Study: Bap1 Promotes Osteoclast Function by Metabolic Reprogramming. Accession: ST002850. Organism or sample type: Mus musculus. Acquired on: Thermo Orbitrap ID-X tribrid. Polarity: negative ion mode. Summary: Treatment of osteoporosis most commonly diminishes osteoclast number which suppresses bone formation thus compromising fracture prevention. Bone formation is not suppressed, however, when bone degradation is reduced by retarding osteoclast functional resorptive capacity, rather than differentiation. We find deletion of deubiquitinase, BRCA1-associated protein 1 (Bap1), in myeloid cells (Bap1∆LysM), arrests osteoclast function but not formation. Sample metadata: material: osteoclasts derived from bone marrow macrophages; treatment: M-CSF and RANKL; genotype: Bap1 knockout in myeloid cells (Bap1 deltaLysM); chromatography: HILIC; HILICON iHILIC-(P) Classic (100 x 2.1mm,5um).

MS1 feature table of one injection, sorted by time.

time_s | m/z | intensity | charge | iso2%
504 | 293.997 | 2.0e3 | - | -
504 | 158.893 | 1.4e3 | - | -
504 | 186.114 | 1.3e3 | - | -
504 | 336.040 | 1.3e3 | - | -
506 | 482.963 | 2.4e4 | - | -
506 | 294.994 | 1.0e4 | - | -
506 | 251.962 | 2.8e3 | - | -
506 | 504.931 | 2.7e3 | - | -
506 | 189.041 | 1.8e3 | - | -
506 | 402.995 | 1.8e3 | - | -
506 | 286.024 | 1.5e3 | - | -
508 | 442.019 | 1.3e4 | 1 | -
508 | 482.959 | 1.2e4 | - | -
508 | 138.935 | 5.2e3 | - | -
508 | 160.893 | 1.9e3 | - | -
508 | 156.895 | 1.7e3 | - | -
510 | 196.939 | 3.2e4 | - | -
510 | 130.087 | 1.9e4 | - | -
510 | 121.041 | 1.8e4 | - | -
510 | 78.959 | 1.1e4 | - | -
510 | 88.004 | 7.2e3 | - | -
510 | 653.585 | 4.3e3 | 2 | -
510 | 622.059 | 2.0e3 | - | -
510 | 174.965 | 1.7e3 | - | -
512 | 477.049 | 3.9e3 | - | -
512 | 477.052 | 3.9e3 | - | -
512 | 622.068 | 3.9e3 | - | -
512 | 316.034 | 3.5e3 | - | -
512 | 372.890 | 1.4e3 | - | -
512 | 196.926 | 1.2e3 | - | -
513 | 116.928 | 1.5e4 | - | -
513 | 535.088 | 1.2e4 | 2 | -
513 | 101.025 | 1.0e4 | - | -
513 | 535.082 | 7.5e3 | 2 | -
513 | 548.864 | 3.9e3 | - | -
513 | 535.584 | 3.7e3 | 2 | -
513 | 356.387 | 2.3e3 | - | -
513 | 133.052 | 1.6e3 | - | -
515 | 174.961 | 5.3e3 | - | -
515 | 156.950 | 4.3e3 | - | -
515 | 94.990 | 3.7e3 | - | -
515 | 653.093 | 3.1e3 | - | -
517 | 653.085 | 1.5e3 | - | -
519 | 91.040 | 1.4e4 | - | -
519 | 111.020 | 9.2e3 | - | -
519 | 96.977 | 5.9e3 | - | -
519 | 394.884 | 3.8e3 | - | -
519 | 258.183 | 2.7e3 | - | -
519 | 94.001 | 1.3e3 | - | -
521 | 100.986 | 1.6e4 | - | -
521 | 80.965 | 6.8e3 | - | -
521 | 272.924 | 2.6e3 | - | -
521 | 117.030 | 1.2e3 | - | -
523 | 255.230 | 4.1e3 | - | -
523 | 481.977 | 3.2e3 | - | -
523 | 168.050 | 1.2e3 | - | -
525 | 214.937 | 1.1e4 | 1 | -
525 | 548.869 | 6.1e3 | - | -
525 | 272.934 | 2.3e3 | - | -
525 | 414.857 | 1.9e3 | - | -
525 | 99.028 | 1.3e3 | - | -
525 | 285.271 | 1.3e3 | - | -
527 | 338.989 | 9.0e3 | - | -
527 | 526.887 | 6.6e3 | - | -
527 | 158.950 | 5.4e3 | - | -
527 | 476.557 | 3.3e3 | - | -
527 | 642.071 | 2.9e3 | - | -
527 | 351.311 | 1.9e3 | - | -
527 | 394.873 | 1.6e3 | - | -
527 | 154.942 | 1.5e3 | - | -
529 | 497.052 | 3.8e3 | 2 | -
529 | 106.965 | 1.5e3 | - | -
529 | 74.026 | 1.5e3 | - | -
531 | 130.087 | 2.1e4 | - | -
531 | 96.977 | 6.5e3 | - | -
531 | 548.865 | 5.5e3 | - | -
531 | 173.009 | 4.7e3 | - | -
531 | 436.841 | 1.9e3 | - | -
532 | 196.939 | 4.0e4 | - | -
532 | 353.029 | 1.4e4 | 1 | -
532 | 86.975 | 1.3e4 | - | -
534 | 121.041 | 1.8e4 | - | -
534 | 194.906 | 1.7e4 | - | -
534 | 100.986 | 1.5e4 | - | -
534 | 641.579 | 1.9e3 | - | -
534 | 291.030 | 1.5e3 | - | -
534 | 158.046 | 1.2e3 | - | -
536 | 200.953 | 7.1e3 | - | -
536 | 216.934 | 1.7e3 | - | -
536 | 236.920 | 1.6e3 | - | -
536 | 724.835 | 1.6e3 | - | -
538 | 352.045 | 3.8e4 | 1 | -
538 | 580.028 | 2.0e4 | 1 | -
538 | 219.992 | 8.0e3 | - | -
538 | 274.882 | 7.4e3 | - | -
538 | 308.056 | 6.7e3 | - | -
538 | 114.936 | 6.0e3 | - | -
538 | 392.876 | 4.8e3 | - | -
538 | 289.010 | 4.3e3 | - | -
538 | 527.078 | 3.5e3 | - | -
